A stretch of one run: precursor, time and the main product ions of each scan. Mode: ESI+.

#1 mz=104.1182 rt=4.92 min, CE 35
58.0657 = 8.1, 60.0814 = 100.0.

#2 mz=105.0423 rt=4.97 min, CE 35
58.0657 = 10.7, 60.0814 = 67.2, 61.0847 = 100.0, 64.0163 = 9.9.

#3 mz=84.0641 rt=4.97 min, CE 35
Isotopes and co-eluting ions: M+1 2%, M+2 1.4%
62.0700 = 25.8, 70.0354 = 25.2, 84.0641 = 100.0.

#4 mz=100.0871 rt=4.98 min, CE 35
55.0549 = 10.8, 59.0610 = 100.0, 60.0450 = 4.5, 83.0608 = 2.2, 83.0859 = 50.5, 100.0871 = 2.3.

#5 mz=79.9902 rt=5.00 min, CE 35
53.0028 = 100.0, 53.9980 = 32.7, 61.4375 = 31.5, 61.9382 = 32.8, 62.0852 = 32.6, 65.7015 = 28.1, 70.4813 = 30.9, 71.6002 = 32.6.

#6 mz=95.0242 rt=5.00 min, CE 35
53.9981 = 13.5, 54.0345 = 100.0, 67.0296 = 2.1.

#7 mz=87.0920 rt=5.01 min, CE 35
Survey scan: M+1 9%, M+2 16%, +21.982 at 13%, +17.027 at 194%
53.9980 = 15.3, 56.9090 = 17.6, 62.0722 = 20.2, 70.0657 = 63.5, 72.0450 = 18.3, 87.0920 = 100.0.

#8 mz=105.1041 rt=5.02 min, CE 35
59.0691 = 9.0, 60.0814 = 71.5, 61.0847 = 100.0.

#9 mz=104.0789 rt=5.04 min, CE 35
58.0657 = 9.0, 60.0814 = 100.0.

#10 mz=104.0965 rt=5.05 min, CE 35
58.0657 = 9.9, 60.0814 = 100.0.

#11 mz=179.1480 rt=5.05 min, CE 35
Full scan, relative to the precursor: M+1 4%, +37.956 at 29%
74.0871 = 4.1, 91.1135 = 100.0, 138.1216 = 22.0.

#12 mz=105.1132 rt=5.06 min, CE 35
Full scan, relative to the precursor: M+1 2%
59.0691 = 0.7, 60.0814 = 4.8, 61.0847 = 6.9, 105.1112 = 100.0.

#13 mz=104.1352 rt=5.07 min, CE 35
58.0657 = 9.1, 60.0814 = 100.0.

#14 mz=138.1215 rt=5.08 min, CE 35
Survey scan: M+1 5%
74.0871 = 8.9, 91.1135 = 100.0, 138.1218 = 2.4.

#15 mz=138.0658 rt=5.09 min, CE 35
74.0872 = 7.8, 91.1135 = 100.0.

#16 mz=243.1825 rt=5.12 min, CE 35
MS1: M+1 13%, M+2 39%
65.0298 = 2.2, 91.8606 = 2.5, 91.8631 = 5.3, 93.9822 = 2.4, 102.0913 = 2.1, 104.1071 = 100.0, 146.9226 = 2.4.

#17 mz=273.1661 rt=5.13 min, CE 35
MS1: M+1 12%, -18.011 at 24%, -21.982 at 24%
54.9770 = 5.4, 61.8938 = 5.7, 85.0547 = 6.0, 91.8625 = 6.3, 118.1169 = 5.6, 133.0966 = 5.7, 137.9823 = 5.0, 149.8576 = 5.8, 158.8647 = 5.7, 197.0314 = 5.4, 217.9043 = 5.6, 240.1777 = 5.4, 248.2804 = 5.7, 273.1662 = 100.0.

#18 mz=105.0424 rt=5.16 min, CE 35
59.0690 = 10.2, 60.0814 = 74.8, 61.0847 = 100.0, 64.0163 = 11.8.

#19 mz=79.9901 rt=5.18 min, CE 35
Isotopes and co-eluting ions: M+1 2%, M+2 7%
56.5493 = 86.2, 61.9595 = 96.3, 62.0738 = 100.0, 66.8182 = 97.4.

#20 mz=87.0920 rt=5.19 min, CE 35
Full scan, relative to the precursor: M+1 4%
57.0719 = 12.0, 70.0655 = 39.7, 74.0971 = 16.3, 87.0920 = 100.0.

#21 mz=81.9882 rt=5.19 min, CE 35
54.9542 = 24.8, 55.0377 = 30.9, 67.0421 = 100.0, 80.0499 = 31.3.

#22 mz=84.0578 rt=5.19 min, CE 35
56.8956 = 88.4, 62.0019 = 98.7, 65.0555 = 100.0.

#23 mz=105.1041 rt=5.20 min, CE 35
58.0657 = 8.1, 59.0691 = 8.9, 60.0814 = 65.4, 61.0847 = 100.0, 64.0163 = 18.6.

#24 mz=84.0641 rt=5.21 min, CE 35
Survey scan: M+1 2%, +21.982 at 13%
54.8741 = 36.2, 59.6797 = 31.3, 59.9731 = 28.7, 69.5755 = 33.1, 77.1307 = 28.1, 82.1216 = 36.1, 84.0641 = 100.0.

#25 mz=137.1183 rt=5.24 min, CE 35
51.9354 = 24.8, 55.0616 = 23.7, 57.9514 = 24.5, 90.1102 = 84.5, 91.1135 = 100.0, 92.0578 = 32.9, 94.0012 = 26.5, 99.0068 = 27.2, 131.0386 = 27.0.

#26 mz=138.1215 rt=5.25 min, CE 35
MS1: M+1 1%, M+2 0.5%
74.0872 = 9.7, 91.1135 = 100.0, 96.9220 = 2.3, 138.1219 = 3.3.

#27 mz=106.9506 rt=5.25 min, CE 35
60.0814 = 47.1, 62.0217 = 29.8, 62.0647 = 25.8, 66.0343 = 31.3, 66.0921 = 28.7, 71.0689 = 93.9, 88.0760 = 54.7, 89.0794 = 100.0, 89.0862 = 33.5, 91.8625 = 76.3, 92.0974 = 29.9.

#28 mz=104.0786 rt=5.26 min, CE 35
58.0657 = 8.8, 60.0814 = 100.0.

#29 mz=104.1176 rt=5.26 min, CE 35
58.0657 = 9.0, 60.0814 = 100.0.

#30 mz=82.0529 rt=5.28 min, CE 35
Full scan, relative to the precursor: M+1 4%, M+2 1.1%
54.9374 = 72.0, 54.9683 = 60.8, 55.0378 = 58.7, 64.9928 = 60.7, 67.0422 = 100.0, 67.9182 = 66.0.

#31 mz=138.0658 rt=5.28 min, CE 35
74.0871 = 7.7, 91.1135 = 100.0, 96.9220 = 3.0.

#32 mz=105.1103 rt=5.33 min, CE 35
59.0691 = 0.6, 60.0814 = 3.9, 61.0785 = 0.8, 61.0848 = 5.5, 64.0164 = 3.4, 105.1105 = 100.0.

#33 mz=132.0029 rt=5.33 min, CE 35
81.0741 = 55.6, 81.1136 = 68.1, 86.0967 = 100.0, 106.8561 = 54.7, 109.9155 = 53.8.

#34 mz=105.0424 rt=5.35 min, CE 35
59.0691 = 8.4, 60.0814 = 72.5, 61.0847 = 100.0, 64.0164 = 53.7.

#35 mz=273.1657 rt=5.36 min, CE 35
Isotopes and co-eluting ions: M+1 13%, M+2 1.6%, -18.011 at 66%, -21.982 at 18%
54.9477 = 12.6, 54.9733 = 17.0, 56.9646 = 11.8, 62.0610 = 14.1, 68.9292 = 10.8, 75.0590 = 10.4, 80.9787 = 12.7, 94.0249 = 13.2, 103.0475 = 12.6, 110.0777 = 18.1, 112.0422 = 13.9, 163.1550 = 13.2, 247.7869 = 15.4, 249.1297 = 12.6, 262.9530 = 12.1, 273.1666 = 100.0.

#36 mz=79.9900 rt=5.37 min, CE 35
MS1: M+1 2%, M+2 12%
50.5984 = 75.6, 54.8633 = 99.4, 57.8488 = 76.0, 61.9293 = 74.5, 70.6262 = 80.1, 77.7674 = 100.0.

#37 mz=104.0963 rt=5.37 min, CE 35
58.0658 = 10.2, 60.0814 = 100.0.

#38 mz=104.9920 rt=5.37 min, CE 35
58.0657 = 9.7, 60.0814 = 100.0, 61.0848 = 33.4, 64.0163 = 13.0.

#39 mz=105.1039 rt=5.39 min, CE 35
59.0692 = 9.6, 60.0814 = 69.1, 61.0848 = 100.0, 64.0164 = 59.8.

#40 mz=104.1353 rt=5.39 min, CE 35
58.0657 = 9.8, 60.0814 = 100.0.

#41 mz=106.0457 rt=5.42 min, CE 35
51.9229 = 9.5, 61.0623 = 11.0, 70.0657 = 65.2, 74.9038 = 11.1, 81.0515 = 13.3, 81.0931 = 14.2, 88.0761 = 100.0, 96.9920 = 11.6.

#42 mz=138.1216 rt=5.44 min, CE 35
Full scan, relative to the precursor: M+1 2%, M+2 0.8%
54.9604 = 32.4, 65.0081 = 34.2, 91.1134 = 100.0, 91.8619 = 45.7, 94.1245 = 31.1.

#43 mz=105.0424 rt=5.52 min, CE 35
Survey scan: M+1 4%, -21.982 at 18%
58.0657 = 8.4, 60.0814 = 71.3, 61.0847 = 100.0, 64.0163 = 56.4.

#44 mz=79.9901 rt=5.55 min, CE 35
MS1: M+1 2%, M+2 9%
50.1234 = 79.2, 50.8386 = 90.1, 57.8048 = 100.0, 62.0520 = 83.4, 62.1833 = 92.2, 62.4261 = 82.1, 64.3672 = 82.3, 67.6221 = 79.3, 72.8592 = 88.3, 77.1899 = 89.0.

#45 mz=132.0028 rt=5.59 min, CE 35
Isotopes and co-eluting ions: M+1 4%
54.9658 = 28.9, 55.0767 = 22.7, 59.9025 = 23.2, 81.0291 = 26.7, 86.0968 = 100.0, 90.9769 = 79.4, 94.0348 = 27.3, 106.0217 = 27.6.

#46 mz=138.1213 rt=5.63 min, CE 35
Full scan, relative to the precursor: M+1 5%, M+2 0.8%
58.0215 = 4.0, 62.0900 = 4.0, 62.9532 = 4.1, 74.0871 = 6.1, 75.9878 = 3.5, 91.1135 = 100.0.

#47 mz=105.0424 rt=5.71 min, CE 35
58.0657 = 7.8, 59.0691 = 14.3, 60.0814 = 51.4, 61.0847 = 100.0, 64.0164 = 46.8, 93.8663 = 9.0.

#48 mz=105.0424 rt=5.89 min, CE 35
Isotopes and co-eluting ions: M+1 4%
54.9618 = 64.8, 61.0847 = 100.0, 72.0889 = 70.5, 93.9579 = 82.8.

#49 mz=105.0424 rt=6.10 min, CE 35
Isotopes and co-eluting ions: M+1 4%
52.3467 = 30.9, 53.3005 = 28.2, 54.8556 = 29.5, 56.2579 = 33.1, 56.5033 = 31.5, 56.6058 = 32.5, 59.0737 = 33.2, 61.0848 = 60.2, 69.7266 = 32.5, 87.7112 = 100.0, 97.3383 = 39.2, 101.1929 = 36.4.

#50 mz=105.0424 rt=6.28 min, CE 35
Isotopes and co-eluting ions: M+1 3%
62.0365 = 94.7, 62.0668 = 90.7, 65.0778 = 82.1, 68.9610 = 69.8, 75.9927 = 92.9, 81.0723 = 100.0.

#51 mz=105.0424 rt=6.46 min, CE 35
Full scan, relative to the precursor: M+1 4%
50.1231 = 38.0, 50.8057 = 37.7, 53.7486 = 39.5, 60.8193 = 43.9, 63.1082 = 43.1, 64.6848 = 40.6, 76.4003 = 43.7, 81.1129 = 49.4, 87.7092 = 100.0, 87.7129 = 42.1, 93.9630 = 60.5, 96.4898 = 46.7, 101.4691 = 46.7.

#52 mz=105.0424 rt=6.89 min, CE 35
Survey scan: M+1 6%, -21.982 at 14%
56.8345 = 48.8, 70.4995 = 67.5, 70.5868 = 64.5, 71.5275 = 56.3, 75.5904 = 61.1, 80.3606 = 60.8, 87.7082 = 100.0, 87.7111 = 89.2, 91.8626 = 56.6.

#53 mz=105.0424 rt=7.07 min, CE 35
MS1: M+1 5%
50.9822 = 65.2, 62.0578 = 90.8, 69.8925 = 71.7, 91.8631 = 89.1, 93.8578 = 80.9, 93.9674 = 100.0, 103.1245 = 78.1.

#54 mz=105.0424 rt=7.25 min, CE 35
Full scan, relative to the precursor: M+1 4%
60.0813 = 81.3, 61.0847 = 100.0, 61.9247 = 23.3, 61.9687 = 25.7, 66.0321 = 20.0, 79.8988 = 20.3, 92.9695 = 21.6.

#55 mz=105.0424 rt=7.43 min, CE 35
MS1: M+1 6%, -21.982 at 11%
51.0079 = 7.9, 55.0188 = 8.9, 58.0658 = 10.8, 59.0692 = 9.5, 60.0814 = 61.2, 61.0847 = 100.0, 64.0163 = 30.5, 75.0186 = 12.2.

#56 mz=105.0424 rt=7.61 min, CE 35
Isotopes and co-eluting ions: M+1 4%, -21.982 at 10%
61.9501 = 64.7, 91.8633 = 100.0, 93.9783 = 74.7.

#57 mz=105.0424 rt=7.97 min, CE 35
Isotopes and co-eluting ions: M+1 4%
60.0814 = 100.0, 61.0846 = 75.0, 93.9207 = 54.0.

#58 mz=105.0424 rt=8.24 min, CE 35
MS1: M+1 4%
54.2794 = 40.2, 62.5159 = 48.1, 67.6474 = 38.9, 70.5017 = 34.2, 70.9139 = 35.7, 71.7253 = 34.5, 79.6698 = 38.1, 80.6146 = 35.4, 85.3018 = 44.6, 87.7172 = 100.0, 98.3463 = 36.2, 101.1774 = 37.8.

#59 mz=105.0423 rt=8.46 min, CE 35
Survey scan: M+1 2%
55.0728 = 75.9, 62.0481 = 100.0, 99.8850 = 84.6.

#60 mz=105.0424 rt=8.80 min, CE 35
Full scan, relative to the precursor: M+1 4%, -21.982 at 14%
50.3490 = 51.8, 50.7552 = 49.0, 54.1847 = 45.4, 57.4631 = 44.3, 70.7283 = 54.4, 82.9038 = 57.0, 87.7077 = 61.3, 87.7100 = 100.0, 100.4166 = 52.6, 101.1932 = 60.6, 103.3989 = 58.7.

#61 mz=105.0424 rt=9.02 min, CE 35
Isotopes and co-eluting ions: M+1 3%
52.9584 = 76.4, 54.8980 = 87.5, 55.9015 = 93.5, 93.9713 = 100.0.

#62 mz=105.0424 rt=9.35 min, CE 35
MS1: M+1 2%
53.9719 = 74.2, 61.9405 = 76.3, 62.0592 = 74.5, 81.0349 = 81.1, 91.8625 = 100.0.

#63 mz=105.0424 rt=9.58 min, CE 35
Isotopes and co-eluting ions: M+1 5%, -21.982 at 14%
53.3046 = 54.8, 64.8455 = 48.9, 76.8310 = 51.6, 78.9399 = 49.5, 87.7190 = 60.5, 87.7223 = 100.0, 94.0271 = 58.1, 94.6148 = 69.9.

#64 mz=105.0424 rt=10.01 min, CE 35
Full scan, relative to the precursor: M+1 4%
50.9457 = 13.7, 54.8932 = 12.4, 60.0814 = 100.0, 61.0847 = 84.0, 64.0164 = 80.4.

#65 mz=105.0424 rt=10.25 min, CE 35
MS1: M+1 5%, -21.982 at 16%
73.9029 = 99.4, 79.9435 = 100.0, 101.0125 = 99.8.

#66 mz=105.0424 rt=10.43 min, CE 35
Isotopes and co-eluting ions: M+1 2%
56.3405 = 57.1, 59.7979 = 58.8, 67.5048 = 61.1, 70.1693 = 60.4, 73.3924 = 53.9, 75.3487 = 58.1, 76.2388 = 60.2, 81.0589 = 65.1, 81.6722 = 74.3, 83.2326 = 72.2, 87.7153 = 85.3, 87.7176 = 100.0, 91.8627 = 61.6.

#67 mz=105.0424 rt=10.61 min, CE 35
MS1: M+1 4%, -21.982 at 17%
61.0846 = 100.0, 62.0485 = 87.8, 81.0276 = 86.6.

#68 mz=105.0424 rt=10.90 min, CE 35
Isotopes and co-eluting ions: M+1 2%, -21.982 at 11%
51.4710 = 38.7, 51.6022 = 38.2, 59.0615 = 41.0, 61.8803 = 43.4, 62.0580 = 37.7, 64.2496 = 45.6, 67.3726 = 47.6, 69.2505 = 44.4, 69.2928 = 42.9, 70.6108 = 44.6, 76.3898 = 50.7, 78.3752 = 41.6, 79.3151 = 43.1, 87.7053 = 100.0, 87.7078 = 71.6.

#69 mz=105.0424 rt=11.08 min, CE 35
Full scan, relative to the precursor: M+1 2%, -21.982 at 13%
62.0661 = 96.8, 81.0124 = 100.0, 84.9979 = 97.1, 93.9791 = 93.8.

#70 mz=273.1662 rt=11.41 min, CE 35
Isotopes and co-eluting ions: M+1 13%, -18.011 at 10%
58.8875 = 2.7, 79.9821 = 3.2, 91.8619 = 8.9, 145.0527 = 4.0, 150.1380 = 3.3, 184.1669 = 3.7, 200.0794 = 3.9, 233.2352 = 4.2, 247.8381 = 4.2, 248.0998 = 3.5, 273.1664 = 100.0.

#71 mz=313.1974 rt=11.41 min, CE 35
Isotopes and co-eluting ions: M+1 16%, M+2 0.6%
62.0680 = 5.1, 94.0542 = 4.6, 95.0568 = 5.3, 102.9445 = 5.3, 158.8480 = 4.9, 159.1481 = 4.9, 159.1570 = 4.8, 167.9123 = 4.7, 218.8880 = 4.6, 240.8981 = 6.0, 271.1506 = 7.1, 277.2645 = 4.7, 313.1975 = 100.0.

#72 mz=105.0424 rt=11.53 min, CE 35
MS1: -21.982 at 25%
54.5578 = 44.8, 56.4301 = 46.0, 57.1681 = 47.1, 59.4176 = 42.3, 63.7075 = 43.6, 66.1095 = 40.0, 69.6463 = 46.3, 87.4131 = 47.0, 87.7061 = 68.8, 87.7092 = 100.0.

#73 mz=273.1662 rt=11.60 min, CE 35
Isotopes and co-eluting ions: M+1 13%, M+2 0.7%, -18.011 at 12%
50.9563 = 4.0, 69.9575 = 5.0, 81.0803 = 5.5, 91.8641 = 6.9, 94.0499 = 5.7, 97.0499 = 4.9, 104.1392 = 6.1, 157.2039 = 5.1, 158.9030 = 5.3, 256.7865 = 7.3, 273.1661 = 100.0.

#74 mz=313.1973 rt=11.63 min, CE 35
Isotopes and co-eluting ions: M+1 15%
91.8632 = 4.6, 158.8345 = 4.0, 195.8316 = 3.8, 271.1508 = 8.6, 313.1971 = 100.0.

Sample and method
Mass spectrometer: Thermo Q Exactive Orbitrap
Method: HILIC, positive ion mode
Run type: pooled QC
Run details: sample source: Tectum; chromatography: HILIC; Thermo Accucore Amide HILIC (150 x 2.1mm, 2.6um)
Project: Metabolomic analysis of Axon Regeneration in Xenopus laevis Tectum
